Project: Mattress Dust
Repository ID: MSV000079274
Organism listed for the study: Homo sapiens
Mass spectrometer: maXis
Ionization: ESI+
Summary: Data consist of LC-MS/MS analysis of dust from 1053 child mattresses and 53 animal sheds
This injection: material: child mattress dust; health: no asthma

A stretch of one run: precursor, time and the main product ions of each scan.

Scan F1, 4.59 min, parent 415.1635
++++, >60%	227.0601, 245.0699, 263.0811
+++, 25-60%	209.0489
++, 5-25%	153.0223, 171.0341, 191.0386, 228.0621, 264.0841, 415.1610

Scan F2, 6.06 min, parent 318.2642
++++, >60%	215.0625
+++, 25-60%	106.0876, 180.0932
++, 5-25%	103.0547, 137.0163, 165.0713, 179.0849, 181.0971, 199.1705, 216.0650

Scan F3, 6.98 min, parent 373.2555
++++, >60%	373.2558
+++, 25-60%	254.2472
++, 5-25%	255.2487
+, <5%	298.2736, 344.1196

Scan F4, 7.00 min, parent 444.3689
++++, >60%	307.2637
+++, 25-60%	308.2665, 444.3686
++, 5-25%	99.0448, 109.1021, 147.1179, 161.1308, 263.2378, 264.2383, 325.2722

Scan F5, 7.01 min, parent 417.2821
++++, >60%	417.2818
++, 5-25%	415.3050

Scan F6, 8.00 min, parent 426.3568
++++, >60%	307.2634
++, 5-25%	95.0861, 308.2669, 426.3569
+, <5%	107.0857, 109.1023, 123.1151, 309.2706

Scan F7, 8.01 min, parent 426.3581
++++, >60%	307.2637
++, 5-25%	109.1024, 308.2660, 426.3563
+, <5%	95.0864, 107.0861, 123.1173, 133.1016, 137.1317, 309.2662

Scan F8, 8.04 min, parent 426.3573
++++, >60%	307.2632
++, 5-25%	95.0853, 308.2652, 426.3575
+, <5%	96.0937, 109.1016, 121.1022, 123.1190, 147.1138, 163.1475

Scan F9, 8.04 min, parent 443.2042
++++, >60%	443.2033
+++, 25-60%	142.9386
++, 5-25%	363.2488

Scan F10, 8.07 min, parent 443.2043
++++, >60%	443.2033
+++, 25-60%	142.9392
++, 5-25%	363.2460, 370.1926, 383.1532, 419.1742
+, <5%	364.2427, 365.1479, 381.1900

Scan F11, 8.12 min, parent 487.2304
++++, >60%	487.2310
++, 5-25%	142.9413, 365.1443, 367.2817, 383.1591, 401.1692, 407.2730, 419.1754, 437.1864
+, <5%	420.1772

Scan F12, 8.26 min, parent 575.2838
++++, >60%	575.2833
++, 5-25%	149.0236, 495.3284, 573.3872
+, <5%	455.3406

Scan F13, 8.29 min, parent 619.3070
++++, >60%	619.3100
+, <5%	539.3533

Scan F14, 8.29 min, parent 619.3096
++++, >60%	619.3060
++, 5-25%	499.3593

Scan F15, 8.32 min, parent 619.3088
++++, >60%	619.3093
++, 5-25%	499.3582, 617.3717
+, <5%	142.9430, 500.3593, 539.3559

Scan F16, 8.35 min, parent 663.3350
++++, >60%	663.3370
++, 5-25%	543.3818
+, <5%	544.3903

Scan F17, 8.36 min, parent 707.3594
++++, >60%	707.3604
+, <5%	587.4094, 588.4138, 607.4203

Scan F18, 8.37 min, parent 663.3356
++++, >60%	663.3363
++, 5-25%	543.3824
+, <5%	544.3845

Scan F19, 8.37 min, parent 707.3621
++++, >60%	707.3629
+, <5%	587.4111, 605.4105, 606.4325, 607.4219

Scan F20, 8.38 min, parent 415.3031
++++, >60%	415.3014
++, 5-25%	132.1025, 136.9229, 154.9332, 295.2610, 309.2785

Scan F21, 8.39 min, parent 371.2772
++++, >60%	310.3102
+++, 25-60%	371.2766
++, 5-25%	283.2607, 309.2823, 311.3130, 354.3340, 355.3376

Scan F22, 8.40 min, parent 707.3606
++++, >60%	707.3608
+, <5%	587.4105, 605.4203, 606.4253, 607.4271

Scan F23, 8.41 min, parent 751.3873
++++, >60%	751.3863
++, 5-25%	651.4512
+, <5%	650.4494

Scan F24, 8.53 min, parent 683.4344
++++, >60%	683.4337

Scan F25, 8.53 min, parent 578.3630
++++, >60%	578.3655
++, 5-25%	575.3687, 576.3814

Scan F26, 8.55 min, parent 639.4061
++++, >60%	639.4085
+, <5%	553.3027

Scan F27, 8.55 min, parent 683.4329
++++, >60%	683.4340
+, <5%	177.1109

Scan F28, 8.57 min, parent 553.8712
++++, >60%	551.3543
+++, 25-60%	552.3548
++, 5-25%	177.1152
+, <5%	127.0368, 144.0771, 303.1385

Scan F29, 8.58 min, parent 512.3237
++++, >60%	512.3212
++, 5-25%	133.0879, 289.1617, 377.2137, 509.3234
+, <5%	177.1130, 333.1845

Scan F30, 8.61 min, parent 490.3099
++++, >60%	490.3110
++, 5-25%	133.0845, 144.0786, 177.1072, 333.1900, 487.3031, 487.3541, 488.3698
+, <5%	233.0654, 488.3214

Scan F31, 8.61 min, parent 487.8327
++++, >60%	144.0762, 177.1125
+++, 25-60%	133.0869, 289.1585, 377.2079, 485.3432

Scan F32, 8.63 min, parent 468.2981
++++, >60%	468.2951
++, 5-25%	385.1821, 465.3049, 466.3142
+, <5%	144.0800

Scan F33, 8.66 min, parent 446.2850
++++, >60%	446.2838
++, 5-25%	177.1124, 283.2615, 284.2625, 443.3336

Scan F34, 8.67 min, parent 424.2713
++++, >60%	309.2770, 424.2703
+++, 25-60%	324.3244, 385.1769
++, 5-25%	386.1813, 421.7632

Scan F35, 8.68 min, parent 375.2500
++++, >60%	375.2501
++, 5-25%	249.1119, 338.3452

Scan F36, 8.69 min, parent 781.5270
++++, >60%	781.5258

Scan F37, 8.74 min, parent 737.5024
++++, >60%	737.5028

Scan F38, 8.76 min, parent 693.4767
++++, >60%	693.4756

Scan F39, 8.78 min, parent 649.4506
++++, >60%	649.4507

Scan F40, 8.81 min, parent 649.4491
++++, >60%	649.4489

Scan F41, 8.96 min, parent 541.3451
++++, >60%	541.3444
++, 5-25%	133.0866, 144.0761, 166.0928, 177.1127, 215.1289, 283.2607

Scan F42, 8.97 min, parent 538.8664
++++, >60%	133.0864, 144.0785, 166.0882, 333.1887
+++, 25-60%	177.1102, 215.1264, 283.2570

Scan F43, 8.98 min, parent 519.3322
++++, >60%	517.3698, 519.3303
++, 5-25%	177.1109, 516.3185
+, <5%	144.0778, 333.1878, 434.1582, 516.8337

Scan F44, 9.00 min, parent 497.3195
++++, >60%	497.3187
++, 5-25%	333.1906, 427.2071, 494.8174
+, <5%	144.0791, 177.1125, 334.1951, 377.2140, 419.2249, 494.3140

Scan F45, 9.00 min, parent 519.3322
++++, >60%	519.3331
+++, 25-60%	517.3711
++, 5-25%	162.9875

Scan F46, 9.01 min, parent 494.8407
++++, >60%	177.1117, 333.1851
+++, 25-60%	133.0856, 144.0778, 289.1628, 332.1856, 393.2013, 427.2011, 481.2671

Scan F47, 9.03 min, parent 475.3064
++++, >60%	473.3441, 475.3051
++, 5-25%	133.0847, 289.1618, 333.1840, 472.3003, 472.8008
+, <5%	177.1135, 311.2939, 377.2172

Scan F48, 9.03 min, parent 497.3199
++++, >60%	497.3182
++, 5-25%	144.0754, 177.1120, 427.2122, 494.8051
+, <5%	428.2214, 494.3097

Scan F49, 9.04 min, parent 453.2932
++++, >60%	453.2925
++, 5-25%	177.1133, 385.1842, 450.2833

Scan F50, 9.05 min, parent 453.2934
++++, >60%	453.2922
++, 5-25%	133.0872, 144.0793, 177.1122, 333.1863, 377.2137, 450.7789

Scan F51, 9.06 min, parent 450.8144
++++, >60%	144.0760, 177.1113, 289.1626
+++, 25-60%	133.0860, 437.2364

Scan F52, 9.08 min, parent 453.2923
++++, >60%	453.2915
++, 5-25%	221.1372

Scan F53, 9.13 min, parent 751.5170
++++, >60%	751.5155

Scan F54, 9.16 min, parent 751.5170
++++, >60%	751.5177

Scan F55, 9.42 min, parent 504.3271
++++, >60%	504.3265
++, 5-25%	166.0917, 377.2140, 501.3812, 502.3788
+, <5%	333.1886

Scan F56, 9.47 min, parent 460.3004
++++, >60%	460.3001
++, 5-25%	144.0748, 289.1584, 457.3443
+, <5%	437.2245

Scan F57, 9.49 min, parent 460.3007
++++, >60%	460.2981
++, 5-25%	177.1120, 437.2365, 457.3453

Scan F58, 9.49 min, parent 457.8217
++++, >60%	457.3504
+++, 25-60%	457.2991

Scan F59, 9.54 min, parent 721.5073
++++, >60%	721.5048

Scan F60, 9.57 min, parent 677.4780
++++, >60%	677.4796

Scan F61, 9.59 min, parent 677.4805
++++, >60%	677.4805

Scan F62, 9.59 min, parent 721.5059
++++, >60%	721.5046
+, <5%	720.1010, 720.7752, 721.6804

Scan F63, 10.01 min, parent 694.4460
++++, >60%	694.4465
+++, 25-60%	691.4955, 692.4944
++, 5-25%	133.0881, 177.1115, 377.2178
+, <5%	144.0761, 166.0897, 188.1059

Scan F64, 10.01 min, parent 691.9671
++++, >60%	144.0789, 177.1116
+++, 25-60%	133.0902

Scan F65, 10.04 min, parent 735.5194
++++, >60%	735.5209

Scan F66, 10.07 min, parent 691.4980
++++, >60%	691.4960

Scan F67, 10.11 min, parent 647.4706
++++, >60%	647.4706
+, <5%	646.4272, 647.3694

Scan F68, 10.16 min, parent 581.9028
++++, >60%	133.0866, 177.1130, 283.2635, 333.1886
+++, 25-60%	144.0767, 166.0933, 175.0998, 221.1402, 311.2932, 377.2193

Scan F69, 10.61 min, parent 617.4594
++++, >60%	617.4581

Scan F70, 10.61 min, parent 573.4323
++++, >60%	573.4333

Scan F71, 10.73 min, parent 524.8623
++++, >60%	524.3599, 524.8602
+, <5%	523.6108

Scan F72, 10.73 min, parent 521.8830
++++, >60%	115.1123

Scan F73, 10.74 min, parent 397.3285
++++, >60%	397.3282
++, 5-25%	382.4062
+, <5%	352.3957

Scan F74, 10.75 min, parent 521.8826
++++, >60%	173.1558

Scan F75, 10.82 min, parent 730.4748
++++, >60%	730.4753
++, 5-25%	144.0756, 166.0908, 177.1138, 188.1019, 728.4982

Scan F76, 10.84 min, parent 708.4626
++++, >60%	708.4617
++, 5-25%	133.0863, 144.0787, 177.1121
+, <5%	421.2389

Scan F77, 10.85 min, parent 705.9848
++++, >60%	133.0864, 144.0763, 166.0889, 177.1127
+++, 25-60%	188.1044, 333.1817

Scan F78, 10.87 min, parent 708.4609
++++, >60%	708.4620
++, 5-25%	166.0885, 177.1110, 333.1899

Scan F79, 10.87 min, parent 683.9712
++++, >60%	133.0872, 166.0893, 177.1136
+++, 25-60%	144.0774, 188.1067, 210.1096, 333.1938, 377.2120

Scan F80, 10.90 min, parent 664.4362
++++, >60%	664.4355
++, 5-25%	133.0833, 144.0759, 166.0890, 177.1124
+, <5%	188.1065

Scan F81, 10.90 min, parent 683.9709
++++, >60%	144.0773, 166.0896
+++, 25-60%	133.0854, 188.0981, 375.1984

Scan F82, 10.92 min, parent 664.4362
++++, >60%	664.4349
++, 5-25%	133.0871
+, <5%	166.0902, 177.1102, 333.1952, 377.2157

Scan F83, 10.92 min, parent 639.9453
++++, >60%	144.0768, 166.0909
+++, 25-60%	133.0862, 177.1093

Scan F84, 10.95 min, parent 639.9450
++++, >60%	133.0868, 144.0775, 166.0896, 177.1117
+++, 25-60%	155.1009, 188.1047, 221.1377, 333.1923, 377.2159, 421.2398

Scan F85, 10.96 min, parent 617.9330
++++, >60%	144.0769, 177.1115, 615.4421
+++, 25-60%	133.0849, 166.0903, 178.1175, 333.1852
++, 5-25%	188.1008

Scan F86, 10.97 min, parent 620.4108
++++, >60%	620.4095
++, 5-25%	133.0875
+, <5%	144.0776, 166.0903, 177.1142, 333.1873, 377.2155, 421.2420, 471.3334, 613.3349

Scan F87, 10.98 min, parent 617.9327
++++, >60%	133.0868, 144.0770, 166.0889, 177.1119, 615.4404
+++, 25-60%	221.1406, 377.2162, 613.3306
++, 5-25%	421.2384

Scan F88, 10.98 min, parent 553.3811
++++, >60%	553.3814
+, <5%	553.6745

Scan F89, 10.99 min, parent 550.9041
++++, >60%	173.1558
+++, 25-60%	115.1107

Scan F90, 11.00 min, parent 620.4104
++++, >60%	620.4091
++, 5-25%	144.0764, 166.0884
+, <5%	471.3404, 613.3347

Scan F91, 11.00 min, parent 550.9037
++++, >60%	173.1519, 371.2433

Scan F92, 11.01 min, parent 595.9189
++++, >60%	133.0869
+++, 25-60%	144.0771, 166.0885, 177.1129, 333.1852, 377.2185
++, 5-25%	188.1005

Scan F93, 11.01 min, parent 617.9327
++++, >60%	133.0865
+++, 25-60%	188.1024, 232.1264

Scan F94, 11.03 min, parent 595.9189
++++, >60%	133.0858, 144.0767, 188.1062
+++, 25-60%	177.1155, 377.2031

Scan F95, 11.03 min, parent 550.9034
++++, >60%	173.1520

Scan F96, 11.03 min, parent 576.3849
++++, >60%	576.3842
++, 5-25%	133.0850, 144.0760, 166.0931, 177.1121

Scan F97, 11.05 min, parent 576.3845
++++, >60%	576.3838
++, 5-25%	133.0867, 166.0909
+, <5%	144.0800, 177.1100, 377.2135, 421.2405, 525.2739, 569.3193

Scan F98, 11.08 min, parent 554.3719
++++, >60%	554.3724
++, 5-25%	133.0870, 144.0771, 177.1118, 377.2081
+, <5%	166.0885, 171.1330, 255.2294, 283.2711, 311.2938

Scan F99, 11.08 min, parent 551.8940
++++, >60%	133.0876, 144.0777, 166.0921, 177.1118, 377.2184, 525.2843
+++, 25-60%	221.1374, 333.1887

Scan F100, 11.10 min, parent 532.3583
++++, >60%	532.3571
++, 5-25%	144.0768, 166.0916, 177.1125, 377.2179
+, <5%	133.0902, 221.1328, 333.1880
